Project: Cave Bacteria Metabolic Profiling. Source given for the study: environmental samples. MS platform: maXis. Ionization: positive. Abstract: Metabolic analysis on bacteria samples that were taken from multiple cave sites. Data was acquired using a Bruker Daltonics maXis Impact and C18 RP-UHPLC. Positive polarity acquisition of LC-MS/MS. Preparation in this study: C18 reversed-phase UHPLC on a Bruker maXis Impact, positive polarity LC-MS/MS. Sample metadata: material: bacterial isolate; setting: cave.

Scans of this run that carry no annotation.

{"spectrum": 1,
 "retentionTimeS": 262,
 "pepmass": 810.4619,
 "mz": [126.052, 155.083, 167.120, 183.150, 195.114, 197.128, 200.139, 201.125, 211.144, 212.102, 215.139, 229.153, 230.111, 230.158, 231.116, 244.127, 245.115, 263.139, 264.139, 284.123, 296.199, 308.193, 325.181, 326.207, 337.219, 360.191, 361.192, 362.196, 409.245, 459.269, 461.203, 467.276, 537.290, 594.368, 621.337, 638.349],
 "intensity": [4, 4, 8, 8, 8, 7, 7, 5, 7, 6, 6, 18, 6, 4, 6, 12, 10, 41, 10, 4, 4, 5, 4, 8, 4, 100, 27, 4, 6, 4, 5, 4, 4, 4, 5, 7]}

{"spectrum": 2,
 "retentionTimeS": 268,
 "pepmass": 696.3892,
 "mz": [120.081, 148.063, 167.117, 169.134, 183.151, 195.111, 197.128, 199.108, 200.138, 201.121, 211.146, 215.137, 217.135, 229.153, 230.113, 245.113, 246.118, 296.159, 296.193, 314.183, 326.209, 342.179, 343.182, 391.237, 409.245, 427.265, 428.215, 455.266, 456.267, 467.275, 537.300, 583.321, 584.327, 638.346, 639.354, 682.384],
 "intensity": [15, 7, 7, 9, 11, 13, 8, 8, 38, 13, 14, 9, 16, 19, 9, 100, 11, 9, 9, 8, 9, 24, 7, 8, 7, 9, 14, 14, 9, 7, 8, 24, 10, 14, 11, 7]}

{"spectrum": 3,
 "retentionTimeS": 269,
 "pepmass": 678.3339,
 "mz": [102.054, 110.073, 116.071, 129.104, 136.079, 155.081, 169.133, 183.149, 184.152, 211.144, 212.146, 213.126, 215.137, 219.135, 221.089, 229.155, 240.050, 244.130, 245.124, 258.061, 259.062, 263.141, 324.153, 325.140, 326.143, 326.207, 327.145, 327.209, 342.189, 353.134, 354.139, 355.142, 450.184, 451.188, 535.275, 563.271],
 "intensity": [3, 4, 17, 4, 4, 4, 4, 78, 11, 77, 7, 6, 4, 3, 4, 21, 15, 4, 3, 21, 3, 3, 3, 100, 30, 39, 3, 8, 4, 70, 16, 5, 20, 6, 4, 10]}

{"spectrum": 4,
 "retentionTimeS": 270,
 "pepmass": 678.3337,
 "mz": [86.097, 116.070, 155.080, 158.095, 166.084, 183.149, 184.153, 211.144, 212.148, 215.138, 217.083, 229.155, 230.155, 240.052, 245.111, 258.063, 259.064, 263.137, 307.132, 324.144, 325.140, 326.143, 326.207, 327.146, 327.209, 353.135, 354.137, 355.137, 381.125, 450.186, 451.187, 535.284, 536.276, 563.272, 674.362, 678.332],
 "intensity": [2, 6, 2, 1, 2, 57, 8, 49, 7, 2, 1, 11, 2, 6, 2, 18, 3, 2, 2, 1, 100, 20, 26, 1, 6, 49, 7, 1, 1, 12, 3, 3, 1, 5, 2, 4]}

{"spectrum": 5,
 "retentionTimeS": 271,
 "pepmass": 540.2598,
 "mz": [110.071, 110.097, 116.071, 132.080, 136.076, 147.076, 169.074, 183.149, 186.123, 199.108, 212.141, 213.067, 213.121, 215.136, 217.133, 225.068, 229.156, 247.113, 250.133, 281.129, 295.162, 300.148, 301.153, 307.121, 310.151, 341.121, 359.221, 366.187, 389.255, 393.155, 443.206, 444.207, 447.225, 461.213, 472.232, 540.258],
 "intensity": [2, 2, 5, 2, 3, 2, 2, 3, 2, 2, 2, 2, 10, 2, 2, 3, 6, 2, 3, 2, 2, 100, 25, 2, 3, 2, 2, 2, 2, 4, 10, 3, 2, 2, 2, 22]}

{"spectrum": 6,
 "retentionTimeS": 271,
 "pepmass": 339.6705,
 "mz": [110.070, 113.033, 116.071, 120.056, 154.162, 155.083, 163.059, 167.063, 184.047, 185.075, 211.068, 212.056, 213.068, 214.073, 229.084, 230.068, 231.122, 232.124, 236.084, 240.051, 241.056, 254.092, 257.077, 258.062, 259.064, 259.114, 269.079, 281.153, 283.095, 296.068, 297.141, 307.126, 325.139, 325.222, 326.143, 331.138],
 "intensity": [3, 4, 30, 5, 6, 4, 5, 4, 5, 5, 3, 20, 5, 6, 3, 7, 25, 8, 4, 36, 4, 5, 16, 65, 9, 5, 4, 5, 6, 5, 5, 4, 100, 4, 20, 4]}

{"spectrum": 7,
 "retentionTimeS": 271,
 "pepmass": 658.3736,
 "mz": [101.074, 116.070, 120.082, 129.107, 158.092, 169.134, 183.149, 188.073, 195.113, 201.122, 211.143, 217.131, 227.101, 229.154, 230.114, 244.127, 244.167, 245.112, 252.134, 263.139, 278.095, 297.084, 300.150, 313.183, 326.207, 337.219, 342.184, 343.183, 354.163, 358.210, 440.245, 455.261, 561.296, 583.324, 638.341, 642.299],
 "intensity": [14, 19, 15, 12, 12, 26, 21, 14, 13, 14, 35, 34, 14, 29, 23, 24, 12, 100, 16, 14, 15, 20, 12, 20, 14, 27, 16, 18, 14, 13, 12, 19, 14, 26, 12, 14]}

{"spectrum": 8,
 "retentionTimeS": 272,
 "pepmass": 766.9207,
 "mz": [120.080, 169.134, 183.147, 195.114, 197.128, 198.129, 199.107, 209.093, 211.144, 215.138, 217.132, 227.103, 229.152, 245.125, 292.130, 296.193, 310.138, 342.182, 344.180, 345.183, 358.210, 381.213, 382.214, 409.207, 410.208, 427.271, 455.264, 480.278, 481.284, 508.275, 509.277, 583.321, 584.322, 607.345, 608.349, 682.386],
 "intensity": [17, 44, 11, 11, 19, 11, 22, 11, 11, 10, 12, 51, 15, 16, 17, 13, 33, 11, 100, 10, 13, 61, 14, 99, 31, 12, 27, 31, 13, 88, 35, 74, 16, 17, 10, 9]}

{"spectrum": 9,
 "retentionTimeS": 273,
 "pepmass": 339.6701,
 "mz": [95.025, 108.080, 116.071, 120.051, 140.049, 146.033, 167.061, 168.065, 181.076, 182.080, 185.072, 195.054, 197.065, 199.087, 209.073, 212.054, 212.080, 213.066, 218.058, 222.114, 227.080, 231.126, 235.120, 240.053, 241.051, 250.097, 254.094, 257.077, 258.062, 259.061, 294.157, 296.102, 324.101, 325.139, 326.143, 331.141],
 "intensity": [21, 7, 22, 7, 21, 10, 100, 15, 31, 11, 71, 31, 9, 24, 16, 23, 11, 35, 11, 8, 14, 19, 9, 43, 9, 13, 10, 13, 81, 12, 14, 10, 9, 91, 16, 10]}

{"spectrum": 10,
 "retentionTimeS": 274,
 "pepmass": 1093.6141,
 "mz": [120.082, 199.107, 200.138, 227.103, 228.105, 228.133, 229.119, 230.115, 244.128, 245.113, 247.129, 308.195, 326.169, 342.180, 344.181, 345.185, 360.191, 409.205, 454.227, 455.263, 472.236, 472.290, 538.304, 555.327, 583.321, 584.325, 638.352, 827.414, 865.477, 926.494, 927.495, 928.505, 933.530, 1026.557, 1032.604, 1033.615],
 "intensity": [3, 11, 3, 22, 8, 4, 9, 5, 3, 4, 9, 5, 5, 7, 100, 20, 4, 3, 6, 7, 10, 4, 3, 3, 23, 11, 7, 3, 3, 43, 19, 7, 4, 3, 7, 4]}

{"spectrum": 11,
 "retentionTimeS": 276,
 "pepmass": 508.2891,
 "mz": [102.059, 110.071, 116.071, 129.102, 156.100, 169.079, 170.058, 183.147, 197.098, 198.099, 198.125, 215.139, 217.132, 226.096, 229.155, 237.125, 239.140, 245.109, 252.148, 253.152, 254.155, 266.163, 266.206, 267.101, 267.165, 281.149, 282.150, 283.126, 326.204, 327.202, 365.231, 366.238, 393.226, 411.235, 412.245, 508.289],
 "intensity": [7, 5, 7, 6, 9, 5, 5, 7, 6, 6, 5, 6, 4, 5, 15, 6, 7, 10, 100, 21, 5, 40, 6, 4, 12, 48, 13, 6, 11, 4, 39, 11, 12, 16, 5, 41]}

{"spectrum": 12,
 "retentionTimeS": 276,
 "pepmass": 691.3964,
 "mz": [110.070, 116.069, 120.080, 167.116, 169.131, 183.148, 195.113, 199.109, 211.143, 213.084, 217.134, 227.106, 229.118, 229.154, 230.112, 233.123, 244.128, 245.128, 250.119, 263.138, 294.183, 326.206, 331.155, 344.182, 363.202, 427.269, 455.264, 456.271, 472.290, 523.287, 546.352, 583.320, 584.322, 620.341, 638.346, 689.349],
 "intensity": [25, 31, 23, 20, 39, 52, 18, 20, 100, 19, 25, 40, 23, 32, 19, 17, 24, 31, 62, 23, 18, 33, 17, 45, 43, 25, 24, 18, 25, 16, 17, 55, 16, 40, 30, 41]}

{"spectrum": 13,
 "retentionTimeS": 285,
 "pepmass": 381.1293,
 "mz": [84.081, 98.062, 110.073, 116.062, 121.100, 129.105, 131.038, 139.120, 149.115, 155.054, 158.108, 167.060, 175.125, 181.020, 185.065, 197.123, 214.060, 225.067, 227.087, 234.108, 250.165, 255.118, 273.109, 278.137, 281.020, 283.143, 295.113, 296.119, 296.177, 304.144, 304.968, 319.045, 328.658, 337.181, 354.135, 381.130],
 "intensity": [5, 5, 7, 4, 4, 7, 5, 5, 4, 4, 4, 4, 5, 4, 5, 4, 5, 4, 4, 4, 7, 4, 4, 4, 4, 5, 10, 5, 4, 5, 4, 6, 4, 7, 4, 100]}

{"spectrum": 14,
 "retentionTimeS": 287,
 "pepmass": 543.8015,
 "mz": [110.072, 116.070, 117.080, 120.053, 120.080, 127.084, 129.101, 155.080, 172.110, 183.152, 199.110, 213.087, 213.115, 218.092, 229.154, 233.140, 245.121, 252.076, 252.133, 255.117, 261.130, 268.109, 278.091, 280.139, 284.166, 310.134, 337.228, 353.229, 358.184, 365.161, 365.210, 386.185, 394.182, 409.197, 473.278, 477.262],
 "intensity": [26, 98, 25, 21, 23, 21, 26, 52, 26, 31, 22, 58, 25, 33, 100, 59, 25, 41, 22, 23, 51, 29, 26, 22, 21, 24, 46, 83, 26, 22, 33, 29, 21, 23, 28, 23]}

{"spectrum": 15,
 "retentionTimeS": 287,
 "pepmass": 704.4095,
 "mz": [116.071, 129.102, 156.157, 169.133, 197.127, 201.123, 203.097, 211.144, 215.140, 230.113, 235.113, 244.129, 245.115, 251.148, 252.149, 253.151, 326.207, 327.216, 337.222, 361.149, 365.231, 366.235, 382.092, 393.227, 394.232, 462.283, 490.275, 561.354, 562.353, 589.351, 590.351, 591.355, 602.022, 607.360, 621.710, 704.409],
 "intensity": [13, 6, 5, 6, 13, 8, 6, 9, 7, 9, 7, 7, 8, 6, 67, 26, 7, 6, 6, 6, 56, 17, 6, 39, 9, 7, 7, 22, 6, 34, 9, 6, 6, 7, 6, 100]}

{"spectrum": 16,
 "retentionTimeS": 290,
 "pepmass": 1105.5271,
 "mz": [110.075, 169.135, 198.115, 205.081, 215.137, 229.151, 230.116, 244.126, 262.101, 270.151, 308.156, 312.182, 315.135, 322.228, 325.161, 338.206, 340.191, 344.188, 360.187, 383.223, 445.192, 452.237, 465.195, 484.718, 563.337, 610.340, 622.017, 633.376, 736.579, 738.847, 767.859, 895.571, 1084.547, 1085.546, 1103.563, 1105.527],
 "intensity": [4, 5, 3, 4, 5, 5, 3, 4, 3, 3, 4, 4, 4, 3, 4, 3, 4, 7, 6, 3, 3, 3, 3, 3, 3, 5, 4, 3, 3, 3, 4, 5, 4, 4, 5, 100]}

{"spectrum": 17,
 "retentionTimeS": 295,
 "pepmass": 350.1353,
 "mz": [91.056, 110.073, 129.099, 187.120, 192.088, 197.897, 202.100, 207.112, 208.098, 214.099, 215.110, 216.095, 221.107, 227.109, 232.110, 237.097, 238.106, 239.116, 244.107, 245.119, 246.110, 253.114, 258.108, 262.118, 267.109, 268.120, 274.118, 276.119, 279.197, 283.128, 285.086, 288.119, 292.127, 318.124, 325.141, 348.160],
 "intensity": [17, 19, 19, 30, 16, 20, 51, 17, 19, 30, 18, 39, 20, 21, 100, 45, 38, 35, 21, 35, 42, 44, 37, 55, 38, 47, 37, 38, 18, 17, 21, 40, 21, 19, 41, 19]}

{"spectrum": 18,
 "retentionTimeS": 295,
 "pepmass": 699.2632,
 "mz": [116.071, 120.084, 123.058, 129.100, 130.087, 144.085, 155.083, 166.097, 186.121, 194.118, 219.079, 244.131, 257.113, 263.137, 279.067, 280.148, 284.101, 309.134, 310.109, 312.189, 327.212, 360.190, 363.775, 383.138, 399.188, 407.226, 438.141, 438.236, 462.511, 519.753, 540.017, 557.245, 581.953, 603.360, 653.290, 699.262],
 "intensity": [10, 6, 6, 8, 6, 6, 12, 6, 6, 6, 6, 8, 8, 16, 6, 7, 9, 6, 7, 6, 9, 9, 6, 6, 7, 6, 6, 7, 6, 6, 7, 6, 6, 7, 7, 100]}

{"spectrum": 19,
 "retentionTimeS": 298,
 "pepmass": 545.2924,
 "mz": [120.078, 129.101, 138.051, 155.083, 169.132, 179.154, 183.147, 191.115, 197.128, 207.153, 229.155, 235.143, 236.146, 237.121, 238.118, 251.155, 255.109, 261.128, 284.126, 300.672, 312.195, 326.202, 331.164, 334.173, 335.177, 348.184, 349.169, 350.178, 402.237, 403.255, 417.148, 430.230, 448.241, 449.243, 501.304, 545.292],
 "intensity": [3, 3, 7, 3, 6, 4, 2, 4, 8, 8, 2, 20, 5, 13, 3, 2, 3, 4, 2, 2, 3, 3, 2, 14, 4, 4, 12, 3, 16, 3, 3, 3, 29, 10, 2, 100]}

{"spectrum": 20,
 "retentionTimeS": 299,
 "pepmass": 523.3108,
 "mz": [86.100, 116.071, 129.100, 136.074, 146.061, 155.082, 158.058, 169.132, 183.155, 184.133, 197.126, 215.142, 217.133, 229.154, 230.107, 239.141, 244.162, 245.129, 246.130, 257.127, 266.126, 286.179, 293.127, 294.128, 295.144, 303.156, 309.180, 310.182, 339.132, 357.171, 386.184, 392.195, 399.204, 400.205, 420.194, 504.223],
 "intensity": [8, 25, 9, 7, 8, 17, 10, 27, 9, 20, 12, 7, 23, 17, 9, 8, 13, 16, 8, 13, 12, 10, 11, 9, 8, 7, 100, 12, 8, 8, 8, 10, 9, 10, 8, 9]}

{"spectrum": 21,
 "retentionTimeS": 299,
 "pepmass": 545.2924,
 "mz": [138.052, 168.063, 169.133, 175.090, 179.156, 183.147, 197.128, 207.150, 219.108, 235.142, 236.157, 237.120, 251.143, 258.142, 266.091, 267.170, 274.158, 280.142, 309.141, 310.186, 311.195, 313.157, 334.171, 349.171, 356.131, 359.278, 402.233, 403.227, 410.160, 426.248, 430.232, 442.801, 448.237, 449.246, 473.238, 545.290],
 "intensity": [8, 8, 7, 6, 6, 5, 16, 13, 6, 27, 5, 6, 6, 5, 6, 7, 5, 11, 6, 5, 7, 5, 19, 9, 5, 5, 23, 8, 5, 6, 7, 6, 26, 18, 6, 100]}

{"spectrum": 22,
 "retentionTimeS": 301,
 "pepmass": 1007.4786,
 "mz": [112.046, 116.083, 120.081, 129.097, 156.070, 175.118, 197.140, 230.109, 245.139, 246.129, 270.128, 285.154, 316.205, 337.217, 360.192, 366.219, 383.221, 400.201, 465.041, 480.278, 481.281, 502.282, 538.319, 577.273, 593.325, 596.801, 613.324, 736.897, 746.382, 748.388, 768.366, 784.867, 809.222, 898.828, 972.422, 1007.479],
 "intensity": [3, 3, 8, 5, 3, 3, 3, 6, 4, 4, 3, 3, 3, 4, 4, 3, 5, 3, 3, 4, 6, 3, 3, 3, 3, 3, 3, 3, 5, 3, 3, 3, 3, 4, 4, 100]}

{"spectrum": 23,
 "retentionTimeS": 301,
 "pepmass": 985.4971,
 "mz": [120.081, 130.068, 155.080, 169.105, 183.148, 211.146, 229.154, 244.128, 252.130, 253.141, 258.217, 268.164, 269.208, 283.134, 326.203, 327.207, 335.944, 337.224, 338.226, 359.162, 360.163, 365.217, 366.226, 367.220, 383.222, 473.260, 480.279, 481.282, 508.351, 545.289, 622.030, 660.293, 816.811, 870.422, 955.644, 981.004],
 "intensity": [8, 8, 20, 8, 28, 12, 16, 8, 11, 12, 7, 22, 8, 7, 9, 11, 8, 84, 13, 30, 11, 91, 28, 9, 10, 7, 100, 49, 8, 8, 10, 13, 7, 11, 7, 7]}

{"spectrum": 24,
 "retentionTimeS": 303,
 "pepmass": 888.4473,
 "mz": [120.077, 136.079, 169.095, 210.092, 211.143, 229.154, 240.125, 246.116, 266.171, 286.172, 325.197, 326.204, 335.114, 359.161, 383.226, 384.231, 390.189, 407.271, 482.720, 493.131, 494.739, 501.213, 509.743, 514.762, 526.646, 532.744, 566.207, 567.242, 621.739, 634.603, 641.330, 660.310, 703.190, 758.365, 775.086, 862.120],
 "intensity": [15, 9, 16, 11, 14, 30, 9, 11, 16, 20, 10, 21, 10, 33, 100, 18, 14, 10, 11, 10, 10, 11, 10, 10, 11, 9, 13, 9, 10, 10, 11, 10, 11, 9, 13, 10]}

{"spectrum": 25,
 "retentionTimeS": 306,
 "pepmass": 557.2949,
 "mz": [111.043, 129.102, 141.000, 167.065, 170.116, 175.092, 179.124, 183.145, 185.071, 189.078, 195.112, 198.108, 212.082, 213.066, 213.121, 214.092, 229.150, 233.029, 253.095, 263.139, 264.112, 265.115, 280.140, 281.144, 291.166, 292.107, 292.171, 293.107, 295.164, 296.163, 305.145, 326.093, 345.240, 360.190, 361.192, 457.961],
 "intensity": [9, 21, 9, 22, 24, 11, 9, 11, 13, 10, 11, 14, 12, 14, 12, 9, 12, 10, 10, 100, 92, 26, 20, 14, 9, 59, 10, 19, 23, 15, 10, 9, 9, 66, 17, 9]}

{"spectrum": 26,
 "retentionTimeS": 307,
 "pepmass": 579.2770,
 "mz": [84.086, 102.094, 110.070, 111.077, 116.067, 129.097, 140.085, 183.149, 189.130, 199.073, 211.141, 221.112, 235.114, 266.116, 310.127, 315.186, 317.137, 327.135, 333.007, 334.165, 335.154, 340.198, 382.170, 383.174, 386.211, 393.068, 397.165, 427.254, 432.212, 433.214, 434.220, 442.278, 471.238, 508.244, 510.222, 579.276],
 "intensity": [8, 8, 11, 8, 14, 12, 9, 17, 9, 7, 10, 9, 15, 10, 9, 8, 10, 14, 8, 9, 14, 9, 11, 17, 10, 8, 8, 9, 76, 13, 9, 12, 8, 9, 8, 100]}

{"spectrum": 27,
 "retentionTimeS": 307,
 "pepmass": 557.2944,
 "mz": [86.095, 110.074, 120.080, 126.054, 129.103, 130.111, 167.061, 170.118, 212.082, 221.103, 230.147, 248.175, 261.100, 263.139, 264.111, 264.141, 265.114, 265.139, 280.143, 281.146, 282.149, 292.106, 295.133, 295.164, 296.168, 308.141, 314.178, 356.799, 360.190, 361.192, 373.146, 403.241, 433.233, 437.176, 439.243, 486.681],
 "intensity": [13, 16, 18, 19, 18, 12, 13, 27, 21, 11, 11, 12, 11, 100, 38, 29, 27, 14, 75, 20, 12, 19, 16, 61, 17, 18, 13, 11, 86, 37, 12, 11, 12, 15, 12, 13]}

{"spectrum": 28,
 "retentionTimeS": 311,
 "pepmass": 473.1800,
 "mz": [110.073, 116.067, 120.080, 129.103, 132.125, 140.050, 156.079, 159.096, 161.842, 167.062, 168.112, 176.118, 185.071, 190.101, 195.056, 195.111, 200.104, 213.066, 223.073, 224.077, 227.057, 251.148, 262.160, 312.108, 313.093, 329.007, 330.122, 330.173, 331.128, 332.133, 338.148, 352.241, 354.078, 354.655, 358.111, 364.094],
 "intensity": [7, 6, 8, 6, 5, 4, 4, 4, 4, 14, 5, 5, 18, 6, 15, 6, 4, 16, 6, 6, 4, 4, 5, 8, 4, 4, 100, 5, 29, 5, 5, 5, 4, 4, 10, 4]}

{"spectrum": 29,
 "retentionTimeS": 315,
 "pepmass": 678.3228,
 "mz": [60.934, 86.095, 116.071, 117.074, 129.103, 183.149, 184.153, 197.128, 211.143, 212.145, 215.135, 218.124, 229.154, 240.041, 241.039, 244.131, 258.050, 312.186, 324.204, 325.128, 326.132, 326.208, 327.215, 340.155, 348.222, 352.199, 353.122, 354.127, 391.271, 450.174, 451.178, 535.261, 548.323, 563.254, 616.819, 663.374],
 "intensity": [5, 5, 19, 5, 11, 100, 9, 8, 78, 13, 5, 5, 10, 15, 4, 6, 31, 9, 8, 99, 28, 22, 5, 4, 5, 5, 71, 20, 5, 13, 5, 6, 5, 5, 6, 13]}

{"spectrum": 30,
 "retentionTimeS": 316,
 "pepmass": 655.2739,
 "mz": [84.045, 126.120, 138.067, 146.096, 152.071, 175.121, 229.162, 232.113, 234.211, 237.093, 248.103, 261.126, 266.128, 298.182, 299.216, 302.906, 308.142, 341.230, 360.185, 361.188, 388.667, 391.202, 397.082, 401.702, 440.236, 503.191, 514.253, 522.530, 565.258, 568.221, 580.631, 596.252, 622.015, 638.308, 640.309, 655.274],
 "intensity": [2, 2, 2, 2, 2, 2, 5, 2, 2, 2, 2, 2, 3, 2, 2, 2, 2, 2, 5, 4, 2, 2, 2, 2, 2, 2, 2, 2, 2, 2, 2, 5, 3, 2, 2, 100]}

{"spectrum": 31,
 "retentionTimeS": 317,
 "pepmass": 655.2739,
 "mz": [95.048, 110.074, 115.088, 160.097, 183.154, 185.162, 216.131, 221.100, 226.085, 230.110, 244.129, 253.094, 263.134, 266.089, 266.121, 293.083, 295.133, 304.728, 339.220, 345.059, 348.980, 355.186, 381.171, 409.199, 410.184, 418.161, 433.286, 487.220, 495.199, 536.278, 569.003, 623.036, 626.736, 636.391, 645.338, 655.275],
 "intensity": [4, 4, 4, 5, 5, 4, 4, 4, 4, 5, 7, 4, 5, 4, 4, 4, 4, 6, 6, 4, 4, 4, 4, 4, 4, 4, 4, 5, 4, 4, 4, 4, 4, 6, 4, 100]}

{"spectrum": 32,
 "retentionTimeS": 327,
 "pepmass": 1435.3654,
 "mz": [229.157, 366.152, 485.476, 490.191, 493.153, 605.183, 626.153, 647.137, 655.274, 657.155, 700.200, 716.197, 716.642, 717.186, 717.670, 718.191, 718.298, 718.417, 719.186, 720.184, 721.183, 721.295, 721.459, 721.727, 722.184, 723.185, 735.080, 735.192, 736.196, 737.186, 738.192, 740.186, 797.672, 810.263, 1256.322, 1433.371],
 "intensity": [1, 1, 1, 2, 1, 1, 1, 1, 2, 1, 2, 1, 1, 100, 1, 40, 1, 2, 58, 29, 32, 2, 1, 1, 12, 4, 1, 5, 2, 2, 2, 1, 1, 1, 2, 2]}

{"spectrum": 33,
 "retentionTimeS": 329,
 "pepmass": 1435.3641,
 "mz": [175.122, 183.153, 194.140, 211.145, 216.093, 229.153, 385.078, 489.170, 561.338, 674.767, 699.173, 717.184, 718.189, 719.182, 720.179, 721.181, 722.185, 727.142, 739.144, 793.114, 921.640, 993.545, 1029.388, 1049.369, 1061.438, 1121.374, 1135.918, 1147.302, 1164.860, 1198.023, 1208.690, 1245.187, 1247.524, 1309.934, 1320.632, 1343.892],
 "intensity": [9, 8, 10, 8, 7, 9, 8, 8, 8, 7, 10, 100, 41, 58, 11, 37, 15, 7, 7, 7, 8, 10, 12, 9, 9, 9, 8, 9, 8, 8, 8, 8, 12, 8, 8, 8]}

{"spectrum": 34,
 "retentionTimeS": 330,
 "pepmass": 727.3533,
 "mz": [116.072, 120.084, 128.069, 130.106, 183.149, 184.149, 185.160, 211.145, 212.145, 217.116, 226.116, 229.153, 232.147, 257.097, 262.080, 301.110, 307.081, 325.189, 326.205, 360.207, 374.161, 374.217, 375.162, 376.158, 402.153, 403.154, 417.154, 434.214, 468.192, 474.913, 488.067, 497.532, 499.209, 500.209, 603.131, 612.289],
 "intensity": [16, 5, 6, 5, 50, 11, 6, 54, 11, 8, 6, 16, 5, 7, 5, 6, 15, 5, 28, 7, 100, 12, 26, 6, 32, 15, 5, 6, 5, 6, 5, 6, 16, 11, 6, 7]}

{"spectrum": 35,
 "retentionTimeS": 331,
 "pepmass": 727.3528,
 "mz": [116.071, 120.086, 129.106, 143.087, 153.073, 183.149, 184.152, 211.143, 212.145, 213.098, 229.153, 230.124, 261.079, 289.067, 290.074, 300.155, 307.083, 308.093, 326.206, 327.207, 374.159, 375.161, 376.162, 402.154, 403.155, 404.160, 418.698, 476.769, 499.205, 511.803, 518.028, 533.193, 545.319, 584.882, 651.787, 725.454],
 "intensity": [13, 4, 6, 5, 4, 49, 6, 71, 5, 4, 9, 4, 8, 9, 5, 4, 9, 5, 32, 4, 100, 26, 5, 39, 15, 10, 4, 4, 8, 4, 4, 4, 5, 4, 4, 6]}

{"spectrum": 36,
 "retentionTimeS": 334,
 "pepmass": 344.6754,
 "mz": [93.916, 102.058, 105.034, 116.071, 140.090, 145.072, 158.056, 166.138, 167.060, 171.063, 175.121, 185.070, 186.129, 187.066, 194.068, 195.219, 196.984, 226.094, 240.116, 244.883, 250.059, 259.115, 265.107, 267.086, 268.070, 268.142, 269.075, 270.161, 279.085, 285.110, 293.103, 307.084, 323.843, 335.148, 336.152, 337.154],
 "intensity": [4, 6, 31, 19, 4, 4, 4, 4, 11, 5, 4, 5, 4, 4, 4, 5, 4, 4, 4, 6, 27, 6, 4, 20, 64, 5, 6, 4, 7, 6, 9, 4, 4, 100, 22, 7]}

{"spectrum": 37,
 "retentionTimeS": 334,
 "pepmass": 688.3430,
 "mz": [84.082, 116.070, 117.072, 129.099, 183.149, 184.152, 211.144, 212.148, 213.819, 229.114, 229.152, 230.155, 243.150, 250.061, 251.066, 267.090, 268.072, 269.075, 270.071, 318.144, 326.206, 327.207, 327.261, 335.149, 336.150, 337.156, 363.143, 364.146, 365.145, 432.202, 460.200, 461.201, 462.193, 539.994, 573.281, 659.182],
 "intensity": [2, 15, 3, 2, 62, 8, 54, 6, 2, 2, 6, 3, 2, 17, 2, 3, 26, 5, 2, 2, 22, 4, 2, 100, 22, 5, 67, 14, 2, 3, 13, 6, 2, 2, 5, 2]}

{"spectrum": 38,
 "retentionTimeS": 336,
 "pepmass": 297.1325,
 "mz": [54.947, 91.052, 105.070, 106.070, 108.090, 110.058, 117.071, 117.959, 120.083, 123.079, 133.065, 134.068, 136.063, 137.037, 139.130, 145.100, 146.106, 147.116, 151.073, 156.070, 159.097, 171.042, 175.148, 176.143, 186.023, 193.118, 196.011, 211.032, 221.041, 221.162, 222.059, 225.022, 247.052, 267.111, 295.152, 297.136],
 "intensity": [9, 10, 39, 10, 15, 12, 9, 9, 13, 10, 100, 12, 11, 12, 9, 14, 9, 10, 9, 10, 9, 11, 9, 9, 10, 9, 9, 10, 9, 9, 9, 10, 12, 12, 9, 10]}

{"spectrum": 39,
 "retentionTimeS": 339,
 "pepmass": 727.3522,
 "mz": [104.049, 119.086, 129.102, 133.064, 147.124, 183.148, 199.185, 211.144, 211.209, 222.774, 229.157, 230.112, 244.121, 266.129, 271.194, 307.077, 312.129, 313.120, 327.205, 348.178, 349.158, 374.159, 375.164, 376.162, 389.129, 402.152, 420.237, 435.042, 470.113, 484.211, 542.746, 556.779, 583.738, 597.209, 602.696, 620.526],
 "intensity": [12, 12, 17, 13, 21, 80, 13, 42, 12, 13, 13, 19, 12, 17, 14, 12, 13, 13, 18, 12, 13, 100, 21, 15, 14, 50, 14, 12, 14, 14, 14, 12, 13, 12, 12, 14]}

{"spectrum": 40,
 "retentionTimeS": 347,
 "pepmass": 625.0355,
 "mz": [274.931, 289.942, 331.951, 351.958, 393.969, 413.976, 415.969, 455.986, 475.992, 477.988, 478.990, 540.004, 541.006, 558.013, 559.016, 622.028, 623.030],
 "intensity": [1, 1, 2, 2, 3, 2, 2, 3, 3, 6, 1, 13, 3, 4, 1, 100, 28]}
